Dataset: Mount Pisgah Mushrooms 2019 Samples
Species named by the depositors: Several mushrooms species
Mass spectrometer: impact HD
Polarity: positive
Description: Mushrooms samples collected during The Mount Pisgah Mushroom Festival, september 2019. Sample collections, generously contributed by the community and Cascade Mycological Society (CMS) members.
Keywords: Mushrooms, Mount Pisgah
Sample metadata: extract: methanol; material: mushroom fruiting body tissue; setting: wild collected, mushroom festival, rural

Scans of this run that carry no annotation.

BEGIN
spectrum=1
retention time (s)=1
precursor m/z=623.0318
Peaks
289.932 | 5
329.949 | 4
331.944 | 9
351.951 | 8
353.946 | 4
373.955 | 4
393.964 | 17
413.971 | 11
415.965 | 9
455.982 | 14
457.976 | 4
475.990 | 19
477.984 | 30
478.985 | 4
540.004 | 77
541.007 | 9
558.013 | 25
623.032 | 100
END

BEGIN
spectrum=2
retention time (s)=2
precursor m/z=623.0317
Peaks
269.925 | 4
289.930 | 7
290.915 | 4
291.928 | 4
331.943 | 11
351.951 | 7
393.963 | 17
395.958 | 4
413.972 | 10
415.967 | 10
455.981 | 15
457.978 | 5
475.989 | 19
477.985 | 31
478.985 | 5
540.004 | 83
541.005 | 8
558.016 | 23
623.031 | 100
END

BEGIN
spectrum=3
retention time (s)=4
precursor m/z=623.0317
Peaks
289.931 | 6
331.944 | 10
351.951 | 5
353.947 | 4
373.955 | 4
393.963 | 19
395.960 | 4
413.972 | 12
415.967 | 12
455.983 | 15
457.976 | 4
475.990 | 20
477.985 | 36
478.982 | 5
540.004 | 83
541.005 | 8
558.015 | 29
623.033 | 100
END

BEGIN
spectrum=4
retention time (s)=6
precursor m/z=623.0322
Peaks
289.930 | 7
290.918 | 4
291.926 | 4
329.948 | 4
331.945 | 11
351.951 | 7
353.948 | 5
393.965 | 20
395.958 | 4
413.971 | 13
415.965 | 13
455.982 | 15
457.977 | 4
475.991 | 21
477.986 | 31
478.980 | 4
540.004 | 85
541.006 | 11
558.015 | 29
623.032 | 100
END

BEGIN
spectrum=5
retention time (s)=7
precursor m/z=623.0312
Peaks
289.932 | 5
290.917 | 4
291.927 | 4
331.944 | 10
333.937 | 4
351.951 | 5
393.963 | 18
413.971 | 13
415.967 | 13
455.983 | 16
457.982 | 4
475.989 | 20
477.985 | 35
540.004 | 89
541.005 | 9
558.015 | 33
623.032 | 100
END

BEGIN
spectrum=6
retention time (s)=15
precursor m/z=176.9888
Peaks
70.036 | 100
71.039 | 7
72.052 | 4
84.054 | 8
98.035 | 3
116.048 | 16
130.074 | 39
130.100 | 3
158.072 | 9
159.074 | 2
175.100 | 8
END

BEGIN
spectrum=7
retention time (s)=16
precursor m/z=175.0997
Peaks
70.036 | 100
71.037 | 3
84.053 | 14
97.050 | 5
98.034 | 6
112.061 | 4
116.047 | 11
130.074 | 26
131.077 | 3
175.100 | 4
END

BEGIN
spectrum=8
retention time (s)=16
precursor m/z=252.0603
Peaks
72.051 | 5
74.068 | 5
104.082 | 13
112.028 | 15
122.049 | 15
123.031 | 5
130.042 | 8
137.073 | 80
138.075 | 8
152.097 | 100
153.101 | 9
156.022 | 69
157.024 | 6
161.048 | 4
175.031 | 18
176.040 | 4
188.075 | 10
190.056 | 36
191.058 | 4
198.095 | 6
216.070 | 4
216.109 | 9
END

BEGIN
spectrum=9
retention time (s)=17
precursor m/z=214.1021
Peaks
81.017 | 5
82.025 | 35
83.033 | 37
88.013 | 4
93.018 | 26
95.034 | 4
97.014 | 7
100.050 | 11
102.066 | 18
103.038 | 12
108.043 | 7
109.051 | 6
111.031 | 58
118.062 | 24
122.048 | 44
135.070 | 5
136.065 | 13
137.073 | 100
138.076 | 6
152.097 | 49
153.082 | 5
170.109 | 20
END

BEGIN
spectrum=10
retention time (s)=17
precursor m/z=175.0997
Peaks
70.036 | 100
71.021 | 3
71.039 | 7
72.053 | 5
84.053 | 11
96.042 | 3
98.034 | 2
112.063 | 6
113.065 | 2
116.046 | 17
130.074 | 22
130.098 | 3
131.077 | 2
158.073 | 3
175.099 | 6
END

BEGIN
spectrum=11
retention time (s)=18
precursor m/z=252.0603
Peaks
72.052 | 7
102.029 | 6
104.081 | 6
112.027 | 28
122.047 | 24
123.033 | 12
135.069 | 7
136.059 | 6
137.024 | 10
137.072 | 88
152.097 | 100
153.099 | 9
154.066 | 5
156.022 | 91
161.049 | 5
175.031 | 22
188.073 | 5
190.056 | 62
193.077 | 9
198.094 | 20
216.068 | 6
216.108 | 21
END

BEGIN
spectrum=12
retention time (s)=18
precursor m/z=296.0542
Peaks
72.052 | 10
85.001 | 13
86.069 | 20
87.017 | 6
97.004 | 5
104.082 | 100
111.030 | 8
118.062 | 11
127.015 | 13
130.026 | 6
130.064 | 5
136.065 | 5
145.029 | 15
161.976 | 6
195.058 | 5
212.111 | 5
230.125 | 5
236.977 | 27
239.126 | 5
242.086 | 7
294.179 | 89
296.052 | 11
END

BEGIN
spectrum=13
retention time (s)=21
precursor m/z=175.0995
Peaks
70.036 | 100
71.021 | 7
71.036 | 6
72.053 | 4
82.038 | 11
84.016 | 40
84.054 | 22
85.058 | 5
96.021 | 4
100.048 | 5
103.030 | 4
109.050 | 8
110.034 | 5
110.073 | 11
112.050 | 54
113.045 | 12
116.045 | 31
128.083 | 19
130.073 | 19
158.062 | 13
173.076 | 4
175.098 | 4
END

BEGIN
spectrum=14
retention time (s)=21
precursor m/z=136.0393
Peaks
67.000 | 3
82.012 | 5
91.027 | 2
91.997 | 18
93.017 | 3
94.014 | 14
109.026 | 4
110.010 | 37
119.011 | 100
119.996 | 3
120.013 | 4
121.017 | 2
136.039 | 27
END

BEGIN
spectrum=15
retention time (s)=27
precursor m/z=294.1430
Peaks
86.069 | 10
87.004 | 7
88.012 | 7
97.003 | 6
98.070 | 7
112.014 | 7
127.016 | 5
128.084 | 11
132.079 | 8
143.036 | 10
144.081 | 4
161.048 | 20
164.086 | 5
166.030 | 6
204.049 | 11
210.095 | 6
212.112 | 32
230.123 | 100
231.126 | 11
248.134 | 4
258.120 | 41
276.131 | 22
END

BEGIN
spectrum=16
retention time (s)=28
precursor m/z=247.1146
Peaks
72.052 | 44
84.017 | 100
85.020 | 4
86.069 | 14
102.028 | 3
118.062 | 12
122.073 | 6
128.047 | 6
130.027 | 19
132.079 | 10
136.089 | 4
137.085 | 5
138.070 | 7
140.049 | 4
156.081 | 22
164.086 | 4
182.098 | 9
183.095 | 4
184.078 | 62
185.082 | 6
200.111 | 10
230.086 | 9
END

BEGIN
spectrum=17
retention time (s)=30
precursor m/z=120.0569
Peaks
65.009 | 4
77.010 | 53
78.013 | 4
91.027 | 42
92.030 | 3
93.041 | 4
95.023 | 21
96.027 | 3
102.020 | 8
103.029 | 100
104.031 | 15
105.019 | 37
106.022 | 5
118.041 | 10
120.058 | 17
END

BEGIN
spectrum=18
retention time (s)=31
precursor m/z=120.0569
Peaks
65.009 | 3
77.010 | 56
78.014 | 7
91.027 | 47
92.030 | 6
93.042 | 5
95.023 | 23
96.027 | 5
102.021 | 10
103.029 | 100
104.031 | 18
105.019 | 45
106.024 | 3
117.034 | 3
118.041 | 13
120.057 | 18
END

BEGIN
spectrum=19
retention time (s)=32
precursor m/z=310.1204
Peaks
84.053 | 28
91.027 | 11
103.030 | 10
120.057 | 100
132.058 | 50
143.037 | 10
144.059 | 12
161.049 | 13
162.070 | 11
166.066 | 24
185.019 | 13
197.111 | 11
201.075 | 12
213.106 | 17
244.094 | 14
246.098 | 17
264.109 | 39
269.136 | 17
270.078 | 12
283.048 | 10
292.106 | 21
298.074 | 37
END

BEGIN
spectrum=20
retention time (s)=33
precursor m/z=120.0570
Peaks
65.010 | 3
77.010 | 46
78.016 | 3
91.027 | 39
92.031 | 5
93.041 | 4
95.023 | 21
102.021 | 8
103.028 | 100
104.032 | 14
105.020 | 34
106.020 | 2
118.041 | 8
120.056 | 16
END

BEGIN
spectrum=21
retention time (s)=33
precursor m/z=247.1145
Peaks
72.052 | 13
84.017 | 37
102.031 | 2
118.062 | 5
119.012 | 4
130.027 | 6
136.039 | 100
137.024 | 3
138.069 | 4
154.101 | 3
156.081 | 10
166.101 | 2
184.078 | 26
230.087 | 4
END

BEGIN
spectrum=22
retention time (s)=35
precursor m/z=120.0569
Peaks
77.011 | 44
78.013 | 7
91.028 | 28
92.030 | 6
93.044 | 4
95.022 | 29
96.028 | 5
102.020 | 10
103.028 | 100
104.032 | 15
105.019 | 29
117.031 | 3
118.041 | 9
120.057 | 15
END

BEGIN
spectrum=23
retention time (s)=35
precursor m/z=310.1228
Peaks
84.053 | 75
118.062 | 20
120.057 | 100
130.063 | 18
132.058 | 64
151.064 | 18
166.067 | 27
185.019 | 35
201.076 | 25
202.082 | 29
213.106 | 25
242.081 | 25
244.095 | 35
246.098 | 24
251.125 | 17
264.110 | 48
264.157 | 25
269.137 | 31
270.078 | 28
283.050 | 24
292.106 | 20
298.074 | 89
END

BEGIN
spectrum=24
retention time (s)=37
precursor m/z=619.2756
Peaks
118.062 | 14
143.006 | 7
170.109 | 5
202.083 | 9
298.074 | 18
316.085 | 76
317.088 | 12
318.085 | 4
393.963 | 5
455.982 | 5
475.990 | 5
477.986 | 9
513.282 | 9
540.004 | 25
557.273 | 58
558.016 | 9
558.276 | 15
559.269 | 5
575.284 | 100
576.287 | 31
577.284 | 8
619.277 | 6
END

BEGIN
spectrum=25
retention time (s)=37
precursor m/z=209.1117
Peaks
149.086 | 100
150.090 | 9
163.103 | 5
191.100 | 17
192.102 | 2
209.112 | 13
END

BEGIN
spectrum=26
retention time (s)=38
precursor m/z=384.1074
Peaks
136.039 | 12
162.057 | 20
163.059 | 2
188.039 | 11
192.034 | 12
206.050 | 10
234.047 | 15
252.059 | 100
253.061 | 10
384.107 | 4
END

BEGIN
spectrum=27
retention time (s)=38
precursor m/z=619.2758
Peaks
118.063 | 12
143.006 | 6
170.110 | 5
202.084 | 10
298.075 | 19
316.085 | 70
317.088 | 10
393.963 | 8
415.967 | 5
455.984 | 7
475.988 | 7
477.986 | 13
513.282 | 7
540.005 | 38
557.272 | 57
558.016 | 13
558.275 | 13
559.278 | 6
575.284 | 100
576.287 | 26
577.281 | 10
619.276 | 5
END

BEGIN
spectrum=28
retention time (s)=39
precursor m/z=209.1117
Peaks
149.086 | 100
150.090 | 10
163.103 | 5
191.100 | 16
209.111 | 11
END

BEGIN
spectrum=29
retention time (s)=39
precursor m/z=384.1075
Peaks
136.040 | 11
162.057 | 19
188.038 | 10
192.034 | 12
206.050 | 10
234.047 | 14
252.059 | 100
253.061 | 9
384.107 | 3
END

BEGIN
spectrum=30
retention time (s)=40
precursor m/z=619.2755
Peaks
118.062 | 14
202.084 | 9
257.009 | 6
298.074 | 19
316.086 | 60
317.087 | 6
393.964 | 8
413.970 | 6
415.966 | 7
455.983 | 9
475.991 | 10
477.985 | 20
501.280 | 7
513.280 | 6
540.003 | 57
557.273 | 58
558.015 | 20
558.277 | 16
575.284 | 100
576.286 | 26
577.293 | 9
619.270 | 9
END

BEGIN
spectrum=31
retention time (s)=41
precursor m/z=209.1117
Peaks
149.086 | 100
150.090 | 9
163.103 | 4
191.100 | 17
209.112 | 12
END

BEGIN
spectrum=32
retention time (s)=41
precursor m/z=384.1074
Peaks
136.039 | 11
148.040 | 2
162.057 | 20
188.039 | 13
192.034 | 14
206.051 | 10
234.047 | 15
252.058 | 100
253.061 | 10
384.106 | 3
END

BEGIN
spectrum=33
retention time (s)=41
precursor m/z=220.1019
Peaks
69.999 | 19
84.017 | 24
84.054 | 45
85.036 | 16
90.029 | 49
95.023 | 31
96.055 | 27
97.997 | 50
98.034 | 23
102.067 | 23
112.088 | 21
120.056 | 12
124.052 | 100
130.062 | 17
142.064 | 28
146.042 | 11
149.087 | 13
160.075 | 12
172.113 | 23
184.079 | 20
202.090 | 35
203.066 | 11
END

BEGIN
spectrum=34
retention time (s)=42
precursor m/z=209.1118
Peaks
149.086 | 100
150.090 | 9
163.103 | 5
191.100 | 18
209.112 | 10
END

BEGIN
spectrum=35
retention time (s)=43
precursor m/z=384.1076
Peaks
136.039 | 10
162.057 | 21
188.039 | 12
192.034 | 15
206.050 | 10
234.047 | 15
252.059 | 100
253.062 | 10
384.107 | 3
END

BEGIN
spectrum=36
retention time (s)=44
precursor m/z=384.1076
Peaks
136.039 | 13
162.057 | 21
188.039 | 12
192.034 | 13
206.050 | 10
234.047 | 16
252.059 | 100
253.062 | 11
384.107 | 3
END

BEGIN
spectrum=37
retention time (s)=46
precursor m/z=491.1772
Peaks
118.062 | 24
143.005 | 26
168.039 | 18
183.004 | 11
184.073 | 10
185.019 | 23
195.005 | 31
201.075 | 17
202.083 | 23
238.997 | 20
242.082 | 14
244.098 | 13
257.009 | 14
298.075 | 40
316.085 | 100
317.088 | 17
334.098 | 24
385.181 | 20
429.174 | 98
430.177 | 27
447.185 | 99
448.189 | 22
END

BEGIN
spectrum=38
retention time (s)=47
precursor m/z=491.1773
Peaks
118.062 | 25
143.006 | 24
167.007 | 10
168.039 | 17
183.005 | 10
185.019 | 20
195.004 | 29
201.076 | 14
202.083 | 23
238.997 | 11
242.081 | 14
244.097 | 14
257.010 | 10
298.074 | 33
316.085 | 100
317.088 | 15
334.095 | 27
385.182 | 18
429.174 | 76
430.178 | 17
447.186 | 80
448.188 | 21
END

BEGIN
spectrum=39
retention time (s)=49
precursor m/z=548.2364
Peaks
118.062 | 12
143.006 | 14
168.040 | 5
170.109 | 4
185.019 | 8
195.004 | 8
201.076 | 6
202.084 | 13
242.081 | 6
244.096 | 8
270.078 | 4
298.074 | 38
299.078 | 4
316.086 | 100
317.089 | 14
442.243 | 12
460.255 | 5
486.234 | 43
487.237 | 14
504.245 | 58
505.248 | 15
506.246 | 5
END

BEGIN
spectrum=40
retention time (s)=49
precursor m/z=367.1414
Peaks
118.042 | 9
130.042 | 21
132.059 | 16
144.059 | 38
146.038 | 63
156.060 | 31
168.061 | 14
170.040 | 13
172.041 | 11
183.074 | 13
188.052 | 100
189.055 | 11
202.067 | 10
218.050 | 16
229.082 | 39
230.068 | 8
258.099 | 14
276.110 | 12
303.123 | 10
332.104 | 23
333.105 | 6
349.129 | 8
END

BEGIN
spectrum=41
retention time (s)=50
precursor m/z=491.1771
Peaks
118.061 | 27
143.005 | 41
168.039 | 23
170.109 | 20
184.073 | 16
185.019 | 24
195.005 | 37
201.077 | 22
202.083 | 32
242.081 | 15
244.096 | 19
257.007 | 16
260.094 | 14
270.080 | 13
298.073 | 49
316.086 | 100
334.097 | 25
385.182 | 22
429.174 | 87
430.180 | 20
447.186 | 94
448.189 | 22
END

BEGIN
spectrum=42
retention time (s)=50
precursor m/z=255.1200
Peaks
95.034 | 28
109.051 | 6
112.026 | 6
135.069 | 24
137.049 | 31
147.070 | 6
149.050 | 43
149.086 | 13
153.081 | 10
163.066 | 7
177.083 | 100
178.086 | 11
191.063 | 31
191.099 | 6
193.115 | 8
195.095 | 18
209.075 | 11
211.128 | 10
219.096 | 41
237.108 | 33
253.141 | 7
255.119 | 13
END

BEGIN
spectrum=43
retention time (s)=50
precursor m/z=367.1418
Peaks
118.040 | 8
130.042 | 25
132.058 | 17
144.059 | 35
146.038 | 66
147.041 | 7
156.060 | 35
168.061 | 14
170.040 | 12
172.041 | 9
183.073 | 14
188.052 | 100
189.056 | 11
202.067 | 6
218.050 | 15
229.081 | 37
230.067 | 8
252.060 | 8
258.099 | 14
276.109 | 13
303.122 | 10
332.103 | 28
END

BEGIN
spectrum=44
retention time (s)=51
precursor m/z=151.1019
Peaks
70.036 | 1
94.038 | 1
95.034 | 4
97.050 | 2
106.040 | 1
107.035 | 1
108.056 | 3
109.051 | 23
110.059 | 18
111.062 | 2
121.052 | 1
122.059 | 1
123.069 | 5
124.073 | 1
134.073 | 1
135.070 | 3
136.077 | 5
137.079 | 1
149.088 | 1
151.102 | 100
END

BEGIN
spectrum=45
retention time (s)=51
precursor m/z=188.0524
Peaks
91.028 | 18
115.030 | 37
116.035 | 7
117.034 | 17
118.041 | 100
119.044 | 8
128.028 | 2
142.043 | 24
143.051 | 69
144.058 | 29
145.061 | 3
146.038 | 33
147.041 | 5
155.040 | 6
170.040 | 10
END

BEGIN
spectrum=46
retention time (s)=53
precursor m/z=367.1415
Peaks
118.041 | 10
130.042 | 27
132.058 | 15
144.059 | 35
146.038 | 70
147.041 | 8
156.060 | 34
168.061 | 17
170.040 | 13
172.041 | 12
183.073 | 14
188.052 | 100
189.055 | 12
202.066 | 6
218.050 | 15
229.081 | 39
230.067 | 8
258.098 | 15
276.110 | 12
303.122 | 11
332.103 | 26
349.131 | 6
END

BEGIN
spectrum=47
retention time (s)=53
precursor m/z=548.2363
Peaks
118.062 | 17
143.005 | 12
170.109 | 6
184.072 | 7
185.019 | 7
195.004 | 8
201.076 | 6
202.084 | 13
238.997 | 7
242.081 | 8
244.098 | 7
257.009 | 9
298.074 | 40
299.077 | 5
316.085 | 100
317.089 | 16
442.242 | 13
486.234 | 55
487.238 | 13
504.245 | 72
505.248 | 19
506.246 | 7
END

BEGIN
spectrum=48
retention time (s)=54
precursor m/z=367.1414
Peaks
118.041 | 10
130.042 | 25
132.058 | 14
144.059 | 36
146.038 | 67
147.041 | 9
156.060 | 34
168.061 | 14
170.040 | 11
172.042 | 10
183.073 | 14
188.052 | 100
189.056 | 15
202.066 | 8
218.050 | 15
229.081 | 39
230.068 | 6
258.098 | 14
276.110 | 11
303.123 | 10
332.103 | 25
349.130 | 6
END

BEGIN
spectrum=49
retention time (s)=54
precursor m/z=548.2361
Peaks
118.063 | 15
143.005 | 11
183.004 | 12
188.052 | 15
189.141 | 7
195.004 | 9
202.084 | 23
238.997 | 13
242.081 | 7
257.009 | 17
298.074 | 40
299.078 | 8
316.085 | 100
317.089 | 14
430.242 | 11
442.243 | 7
486.234 | 67
487.236 | 19
488.233 | 8
504.244 | 97
505.246 | 27
506.248 | 9
END

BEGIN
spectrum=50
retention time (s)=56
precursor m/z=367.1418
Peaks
118.041 | 9
130.042 | 24
132.058 | 14
144.058 | 31
146.039 | 59
147.040 | 9
156.060 | 31
168.061 | 13
170.042 | 10
172.041 | 8
178.053 | 8
183.074 | 13
188.053 | 100
189.055 | 17
202.068 | 8
218.049 | 12
229.081 | 31
235.093 | 8
258.098 | 12
276.110 | 9
303.123 | 8
332.103 | 18
END

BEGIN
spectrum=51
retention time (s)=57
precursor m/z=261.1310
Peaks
84.017 | 100
85.021 | 5
86.033 | 4
86.069 | 80
87.072 | 3
102.029 | 5
105.045 | 4
110.034 | 3
114.030 | 8
120.057 | 3
130.027 | 28
132.079 | 25
142.028 | 24
144.060 | 3
146.039 | 4
152.086 | 9
156.046 | 4
169.066 | 11
170.098 | 11
198.095 | 34
199.099 | 3
244.103 | 14
END

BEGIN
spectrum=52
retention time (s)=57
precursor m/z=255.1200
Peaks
95.034 | 25
109.051 | 6
134.073 | 9
135.070 | 44
136.074 | 6
137.049 | 25
149.086 | 12
151.103 | 5
153.082 | 6
155.061 | 6
167.098 | 6
168.070 | 4
175.104 | 8
177.083 | 14
195.095 | 100
196.099 | 11
209.112 | 7
235.128 | 5
237.108 | 33
237.144 | 10
253.140 | 4
255.119 | 31
END

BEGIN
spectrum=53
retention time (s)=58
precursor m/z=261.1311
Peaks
84.017 | 100
85.001 | 3
85.020 | 4
86.069 | 73
87.072 | 3
98.959 | 2
102.030 | 6
114.031 | 6
120.057 | 3
130.027 | 23
132.079 | 18
142.028 | 24
146.038 | 3
152.086 | 8
156.045 | 2
168.081 | 2
169.066 | 8
170.098 | 11
197.111 | 3
198.095 | 33
199.098 | 3
244.103 | 13
END

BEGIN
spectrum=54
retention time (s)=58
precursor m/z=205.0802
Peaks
91.027 | 9
115.030 | 20
116.035 | 3
117.035 | 12
118.041 | 100
119.045 | 8
130.042 | 19
132.058 | 30
133.061 | 3
142.043 | 24
143.051 | 43
144.059 | 44
145.062 | 3
146.039 | 90
147.042 | 9
155.039 | 6
159.071 | 15
160.057 | 3
170.041 | 19
188.052 | 11
END

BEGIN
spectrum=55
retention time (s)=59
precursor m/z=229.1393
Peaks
70.037 | 44
84.017 | 7
86.069 | 48
95.034 | 9
110.072 | 9
116.046 | 100
121.053 | 9
123.068 | 6
127.027 | 23
136.053 | 8
138.069 | 49
139.069 | 10
147.070 | 13
148.076 | 8
152.085 | 7
161.086 | 7
163.065 | 7
184.076 | 8
191.101 | 12
196.091 | 81
197.091 | 9
209.112 | 8
END

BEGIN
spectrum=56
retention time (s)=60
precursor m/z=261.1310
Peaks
84.017 | 100
85.021 | 4
86.033 | 4
86.069 | 63
87.072 | 4
102.030 | 3
114.031 | 7
120.057 | 6
130.027 | 20
132.079 | 22
142.028 | 34
146.038 | 4
152.086 | 10
156.045 | 3
159.071 | 3
168.083 | 2
169.066 | 12
170.098 | 10
197.110 | 3
198.095 | 31
199.098 | 3
244.104 | 13
END

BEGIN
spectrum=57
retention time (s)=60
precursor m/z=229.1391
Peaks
70.036 | 40
86.069 | 43
95.034 | 8
109.052 | 6
116.046 | 81
123.068 | 8
124.051 | 7
127.028 | 19
135.068 | 7
136.053 | 12
138.070 | 45
139.069 | 9
147.068 | 11
152.087 | 10
154.065 | 10
161.088 | 6
184.078 | 8
191.101 | 8
196.090 | 100
197.093 | 19
209.109 | 6
229.141 | 6
END

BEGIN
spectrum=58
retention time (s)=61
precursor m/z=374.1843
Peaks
84.053 | 84
85.057 | 4
86.070 | 8
88.996 | 4
129.078 | 7
130.063 | 72
131.068 | 4
132.006 | 29
144.007 | 32
147.091 | 26
158.023 | 7
172.077 | 9
195.132 | 5
199.040 | 7
200.075 | 100
201.078 | 12
212.076 | 4
218.086 | 9
311.116 | 6
329.126 | 8
355.178 | 6
374.183 | 22
END

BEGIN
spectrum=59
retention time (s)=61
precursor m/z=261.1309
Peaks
84.017 | 100
85.000 | 3
85.020 | 4
86.034 | 3
86.069 | 69
87.072 | 3
102.029 | 5
114.031 | 8
120.057 | 2
130.027 | 21
132.079 | 23
142.028 | 31
152.086 | 11
156.045 | 5
159.071 | 2
169.066 | 17
170.097 | 9
197.112 | 3
198.095 | 34
199.098 | 3
215.067 | 2
244.103 | 13
END

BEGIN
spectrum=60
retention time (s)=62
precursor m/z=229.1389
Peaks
70.036 | 32
72.054 | 7
84.017 | 6
86.070 | 39
95.034 | 8
106.041 | 6
109.051 | 9
116.046 | 100
123.068 | 11
129.079 | 6
135.072 | 5
136.055 | 6
138.068 | 16
139.065 | 11
152.088 | 6
165.084 | 6
183.130 | 7
191.101 | 10
196.091 | 32
209.111 | 7
227.125 | 9
229.140 | 10
END

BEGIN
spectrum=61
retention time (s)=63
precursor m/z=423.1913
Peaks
86.069 | 14
97.002 | 14
130.026 | 26
132.079 | 16
142.028 | 32
154.103 | 18
162.035 | 17
164.050 | 16
176.052 | 17
192.048 | 21
194.064 | 26
198.095 | 68
200.111 | 23
208.043 | 98
209.047 | 18
238.055 | 31
244.103 | 100
256.066 | 24
323.149 | 17
339.145 | 78
351.148 | 14
387.170 | 40
END

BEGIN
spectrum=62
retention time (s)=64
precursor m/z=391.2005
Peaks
86.069 | 4
116.047 | 10
129.079 | 4
164.086 | 11
168.081 | 3
184.079 | 4
194.063 | 3
194.100 | 6
212.112 | 17
213.118 | 4
229.139 | 5
230.123 | 100
231.126 | 13
242.088 | 7
248.135 | 7
307.154 | 33
308.157 | 6
309.166 | 3
337.166 | 3
355.177 | 36
356.179 | 6
373.187 | 7
END

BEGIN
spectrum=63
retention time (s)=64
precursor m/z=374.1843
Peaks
84.053 | 100
86.068 | 7
88.996 | 5
112.052 | 5
129.079 | 6
130.026 | 5
130.063 | 76
131.064 | 5
132.006 | 29
144.007 | 31
147.092 | 30
158.024 | 7
195.132 | 7
199.040 | 16
200.074 | 84
201.078 | 9
209.078 | 5
218.086 | 7
225.070 | 4
329.125 | 8
355.177 | 6
374.183 | 21
END
